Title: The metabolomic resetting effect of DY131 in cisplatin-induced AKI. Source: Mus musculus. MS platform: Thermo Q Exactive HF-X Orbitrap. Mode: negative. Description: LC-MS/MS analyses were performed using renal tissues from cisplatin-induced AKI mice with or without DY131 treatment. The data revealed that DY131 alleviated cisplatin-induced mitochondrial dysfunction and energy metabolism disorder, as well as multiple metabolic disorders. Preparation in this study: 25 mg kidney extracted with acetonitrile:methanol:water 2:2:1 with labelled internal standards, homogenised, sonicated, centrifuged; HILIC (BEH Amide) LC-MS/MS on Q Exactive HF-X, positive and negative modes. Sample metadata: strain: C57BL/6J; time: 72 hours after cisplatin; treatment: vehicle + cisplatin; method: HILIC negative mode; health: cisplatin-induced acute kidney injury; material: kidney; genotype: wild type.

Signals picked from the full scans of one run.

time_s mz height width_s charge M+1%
22 210.994 3.8e6 3 - -
23 204.980 2.2e6 5 - -
24 226.873 2.0e6 4 - -
24 228.871 1.9e6 4 - -
25 187.006 4.3e8 4 1 8
25 172.990 3.7e8 4 1 6
25 93.033 1.7e7 4 1 5
25 107.049 1.4e7 4 - -
25 293.178 3.5e6 4 - -
25 194.942 1.5e6 4 - -
26 465.302 1.0e8 4 1 31
26 239.996 3.2e6 6 - -
26 135.944 1.9e6 5 - -
27 233.012 2.6e6 5 - -
28 325.183 2.0e7 4 1 18
28 339.199 1.4e7 4 1 18
28 291.959 2.7e6 4 - -
29 212.001 1.2e9 4 1 9
29 311.168 1.9e7 5 1 17
29 297.152 8.1e6 4 - -
29 79.956 5.0e6 5 - -
29 132.044 4.5e6 4 - -
29 80.964 2.4e6 4 - -
29 96.959 7.0e5 13 - -
30 217.016 3.7e7 4 - -
30 251.095 5.7e6 3 - -
30 227.996 1.9e6 4 - -
30 219.013 1.4e6 3 - -
31 203.001 2.2e6 4 - -
31 135.970 2.0e6 16 - -
31 114.935 1.4e6 7 - -
32 116.906 6.6e7 4 - -
32 118.903 6.6e7 4 - -
32 120.900 2.2e7 4 - -
32 192.980 2.5e6 7 - -
32 188.985 9.9e5 4 - -
32 247.028 7.9e5 4 - -
32 92.926 4.8e5 5 - -
32 300.987 1.3e6 5 - -
32 196.975 3.6e5 5 - -
